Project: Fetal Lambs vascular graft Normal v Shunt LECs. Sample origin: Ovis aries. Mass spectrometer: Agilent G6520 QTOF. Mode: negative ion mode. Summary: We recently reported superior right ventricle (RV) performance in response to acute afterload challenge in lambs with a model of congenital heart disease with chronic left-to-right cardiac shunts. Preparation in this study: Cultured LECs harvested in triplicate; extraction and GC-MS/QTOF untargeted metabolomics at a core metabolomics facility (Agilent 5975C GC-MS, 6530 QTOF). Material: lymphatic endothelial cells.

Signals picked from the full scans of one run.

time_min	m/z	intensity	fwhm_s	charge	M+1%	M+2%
12.61	454.026	2.3e3	27	1	36	-
12.61	475.464	2.3e3	8	-	-	-
12.61	550.061	2.2e3	7	-	-	-
12.61	543.956	2.2e3	36	-	-	-
12.61	994.833	2.1e3	16	-	-	-
12.61	654.410	2.0e3	17	-	-	-
12.61	750.839	1.5e3	10	-	-	-
12.61	843.810	1.4e3	51	-	-	-
12.61	625.963	1.4e3	8	-	-	-
12.61	607.913	1.4e3	20	-	-	-
12.63	437.996	4.0e3	29	1	19	-
12.63	538.902	3.2e3	17	-	-	-
12.63	461.957	3.2e3	28	-	-	-
12.63	888.864	3.0e3	11	-	-	-
12.63	656.023	2.8e3	6	-	-	-
12.63	567.922	2.5e3	25	-	-	-
12.63	634.413	2.4e3	11	-	-	-
12.63	487.934	2.4e3	27	-	-	-
12.63	664.871	2.4e3	24	-	-	-
12.63	601.426	2.4e3	13	-	-	-
12.63	737.844	2.4e3	31	-	-	-
12.63	358.010	2.0e3	31	-	-	-
12.63	529.946	1.9e3	29	-	-	-
12.63	760.371	1.8e3	13	-	-	-
12.63	382.981	1.5e3	8	-	-	-
12.64	803.815	3.7e3	16	-	-	-
12.64	432.935	3.3e3	16	-	-	-
12.64	452.935	3.3e3	9	-	-	-
12.64	770.828	1.8e3	15	-	-	-
12.64	625.875	1.3e3	7	-	-	-
12.66	631.877	3.7e3	26	-	-	-
12.66	443.393	2.9e3	22	-	-	-
12.66	558.898	2.4e3	12	-	-	-
12.66	644.868	2.3e3	22	-	-	-
12.66	134.875	1.6e3	258	-	-	-
12.68	410.407	2.6e3	11	-	-	-
12.68	549.355	1.9e3	12	-	-	-
12.68	390.408	1.8e3	6	-	-	-
12.69	1015.742	3.8e3	32	1	20	-
12.69	602.339	2.1e3	13	-	-	-
12.69	655.323	1.8e3	16	-	-	-
12.69	708.304	1.8e3	9	-	-	-
12.69	675.319	1.7e3	8	-	-	-
12.69	761.286	1.5e3	6	-	-	-
12.69	209.009	1.4e3	6	-	-	-
12.71	569.355	1.9e3	22	-	-	-
12.71	622.336	1.8e3	14	-	-	-
12.71	518.975	1.7e3	9	-	-	-
12.71	1121.705	1.7e3	33	-	-	-
12.71	728.298	1.6e3	7	-	-	-
12.71	843.804	1.4e3	7	-	-	-
12.73	281.060	3.3e3	14	-	-	-
12.73	396.983	3.1e3	4	-	-	-
12.73	162.968	1.9e3	6	-	-	-
12.73	539.922	1.8e3	34	-	-	-
12.73	218.978	1.6e3	9	-	-	-
12.74	264.043	2.3e3	28	-	-	-
12.74	556.939	1.8e3	8	-	-	-
12.74	580.897	1.5e3	27	-	-	-
12.74	277.032	1.4e3	11	-	-	-
12.76	444.894	2.7e3	61	-	-	-
12.76	393.970	2.7e3	17	-	-	-
12.76	605.996	1.5e3	192	-	-	-
12.78	263.023	2.5e3	11	-	-	-
12.78	400.792	2.3e3	97	-	-	-
12.78	923.790	2.3e3	14	-	-	-
12.78	499.934	2.1e3	14	-	-	-
12.78	468.852	2.0e3	11	-	-	-
12.78	375.869	1.4e3	23	-	-	-
12.78	605.896	1.4e3	13	-	-	-
12.79	296.916	3.4e3	86	-	-	-
12.79	116.072	2.5e3	84	-	-	-
12.79	433.962	2.0e3	25	-	-	-
12.79	189.038	2.0e3	7	-	-	-
12.79	402.790	1.9e3	128	-	-	-
12.79	132.086	1.7e3	23	-	-	-
12.79	1029.758	1.6e3	12	-	-	-
12.79	598.954	1.4e3	43	-	-	-
12.81	588.833	1.7e3	16	-	-	-
12.81	153.064	1.7e3	30	-	-	-
12.81	484.883	1.6e3	57	-	-	-
12.81	594.928	1.5e3	24	-	-	-
12.83	248.976	4.1e3	22	-	-	-
12.83	199.070	2.1e3	33	-	-	-
12.83	844.727	1.4e3	11	-	-	-
12.84	711.298	2.0e3	82	-	-	-
12.84	526.883	1.5e3	8	-	-	-
12.84	285.151	1.3e3	20	-	-	-
12.86	242.963	2.7e3	77	-	-	-
12.86	508.841	1.4e3	14	-	-	-
12.88	277.037	2.2e3	30	-	-	-
12.88	330.996	1.9e3	28	-	-	-
12.88	300.985	1.8e3	10	-	-	-
12.88	136.872	1.8e3	160	-	-	-
12.89	456.242	2.3e3	16	1	48	-
12.91	171.075	3.3e3	25	-	-	-
12.91	402.880	3.3e3	32	-	-	-
12.91	235.006	2.0e3	24	-	-	-
12.91	522.864	1.6e3	22	-	-	-
12.91	295.908	1.6e3	21	-	-	-
